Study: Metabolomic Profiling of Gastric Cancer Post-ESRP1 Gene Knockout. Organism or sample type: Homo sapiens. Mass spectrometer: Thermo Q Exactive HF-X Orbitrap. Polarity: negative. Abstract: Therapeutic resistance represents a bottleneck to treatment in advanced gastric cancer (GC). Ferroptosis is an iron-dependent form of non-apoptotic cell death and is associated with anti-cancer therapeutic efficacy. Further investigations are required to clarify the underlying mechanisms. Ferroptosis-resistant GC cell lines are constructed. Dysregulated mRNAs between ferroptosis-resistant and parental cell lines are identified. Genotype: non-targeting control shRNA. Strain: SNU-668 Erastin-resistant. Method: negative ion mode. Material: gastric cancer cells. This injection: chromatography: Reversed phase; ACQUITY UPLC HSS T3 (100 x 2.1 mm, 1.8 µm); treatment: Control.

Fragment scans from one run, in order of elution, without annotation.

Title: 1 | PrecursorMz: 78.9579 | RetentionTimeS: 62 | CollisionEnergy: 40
# m/z	intensità
78.9579	1000
78.9787	7

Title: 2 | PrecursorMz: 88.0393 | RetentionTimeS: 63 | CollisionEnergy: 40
# m/z	intensità
71.0127	722
72.9925	79
88.0392	1000

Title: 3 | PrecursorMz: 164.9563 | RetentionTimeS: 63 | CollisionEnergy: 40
# m/z	intensità
62.9173	41
78.9579	471
89.0233	107
89.0348	45
92.9269	69
96.9688	1000
147.0447	63

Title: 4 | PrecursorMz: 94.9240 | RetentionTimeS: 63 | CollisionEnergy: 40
# m/z	intensità
78.9580	1000
94.9241	35

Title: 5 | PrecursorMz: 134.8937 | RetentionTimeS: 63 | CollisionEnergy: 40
# m/z	intensità
65.0136	18
78.9578	48
92.0243	370
93.0275	18
96.9687	29
99.9249	44
134.8937	1000

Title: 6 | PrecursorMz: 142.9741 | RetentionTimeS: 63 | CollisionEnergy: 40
# m/z	intensità
51.0562	928
86.0765	853
114.9190	1000

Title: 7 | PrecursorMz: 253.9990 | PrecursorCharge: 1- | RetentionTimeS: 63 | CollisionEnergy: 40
# m/z	intensità
72.0073	62
78.9576	72
119.0485	143
120.0140	53
163.0387	226
180.0658	1000
181.0700	100
253.9995	123

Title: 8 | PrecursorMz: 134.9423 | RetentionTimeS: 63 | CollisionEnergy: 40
# m/z	intensità
65.0135	52
78.9581	127
92.0243	1000
93.0277	39
96.9683	72
99.9240	115
133.0147	32

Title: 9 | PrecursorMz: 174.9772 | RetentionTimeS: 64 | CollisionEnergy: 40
# m/z	intensità
73.0283	245
78.9579	1000
116.9274	292
117.0181	868
118.0485	72
131.0816	313
132.0847	127
146.9590	52
158.9240	224

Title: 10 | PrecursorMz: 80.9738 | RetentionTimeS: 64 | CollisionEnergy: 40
# m/z	intensità
80.9159	655
80.9623	1000

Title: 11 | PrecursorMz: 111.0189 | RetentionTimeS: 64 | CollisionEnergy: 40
# m/z	intensità
78.9581	152
111.0188	1000

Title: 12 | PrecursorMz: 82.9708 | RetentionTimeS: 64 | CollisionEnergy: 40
# m/z	intensità
56.4638	1000
69.3333	893

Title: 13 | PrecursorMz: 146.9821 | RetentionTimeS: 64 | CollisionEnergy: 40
# m/z	intensità
76.9654	118
89.0233	1000
92.9590	162
120.9539	278

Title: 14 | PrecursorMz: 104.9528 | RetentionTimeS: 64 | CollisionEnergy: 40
# m/z	intensità
56.4136	1000

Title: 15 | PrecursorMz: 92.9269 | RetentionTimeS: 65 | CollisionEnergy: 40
# m/z	intensità
92.9269	1000
93.0336	23

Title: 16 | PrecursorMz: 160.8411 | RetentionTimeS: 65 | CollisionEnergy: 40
# m/z	intensità
57.0331	16
59.0129	10
89.0231	18
92.9262	13
99.0451	10
104.0346	27
125.8729	13
160.8412	1000

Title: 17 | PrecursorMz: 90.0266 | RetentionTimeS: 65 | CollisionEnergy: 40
# m/z	intensità
72.3872	69
90.0267	1000

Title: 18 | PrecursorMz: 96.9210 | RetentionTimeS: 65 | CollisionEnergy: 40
# m/z	intensità
78.9580	1000

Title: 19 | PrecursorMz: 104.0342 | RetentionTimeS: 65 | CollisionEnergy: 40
# m/z	intensità
61.7957	239
72.0080	780
74.0237	1000
104.0345	417

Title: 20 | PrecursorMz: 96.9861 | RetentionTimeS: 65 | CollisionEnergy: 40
# m/z	intensità
78.9580	1000

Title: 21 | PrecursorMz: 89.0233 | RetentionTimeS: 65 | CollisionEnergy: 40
# m/z	intensità
71.0127	28
87.0079	20
89.0233	1000

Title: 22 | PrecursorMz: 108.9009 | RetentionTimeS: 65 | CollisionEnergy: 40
# m/z	intensità
55.0006	282
78.9585	433
82.0289	601
108.9011	1000

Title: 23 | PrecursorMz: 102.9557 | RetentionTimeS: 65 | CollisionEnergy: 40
# m/z	intensità
57.0334	260
64.4091	202
65.5178	203
72.0079	536
74.0233	1000
81.1822	233
81.4609	214

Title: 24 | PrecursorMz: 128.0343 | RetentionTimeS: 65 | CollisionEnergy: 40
# m/z	intensità
88.0393	1000
128.0342	379

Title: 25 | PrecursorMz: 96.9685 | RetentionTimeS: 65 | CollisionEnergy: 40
# m/z	intensità
78.9579	1000
96.9690	163

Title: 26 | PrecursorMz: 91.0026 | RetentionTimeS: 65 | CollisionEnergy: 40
# m/z	intensità
51.4224	814
80.0760	1000

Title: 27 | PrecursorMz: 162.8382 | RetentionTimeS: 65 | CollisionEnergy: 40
# m/z	intensità
78.9575	28
89.0233	42
96.9692	90
104.0333	11
119.0495	24
120.9554	10
136.9310	12
147.0439	22
162.8382	1000

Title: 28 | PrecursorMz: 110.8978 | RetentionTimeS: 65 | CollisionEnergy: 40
# m/z	intensità
78.9575	436
110.8977	1000

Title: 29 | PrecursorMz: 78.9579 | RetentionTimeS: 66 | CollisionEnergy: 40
# m/z	intensità
78.9175	6
78.9368	7
78.9580	1000
78.9799	8

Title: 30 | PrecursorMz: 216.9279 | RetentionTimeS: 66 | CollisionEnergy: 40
# m/z	intensità
78.9580	634
88.0386	37
96.9209	58
96.9692	1000
127.8688	41
128.0335	33
156.9138	32
168.0422	102
198.9163	143
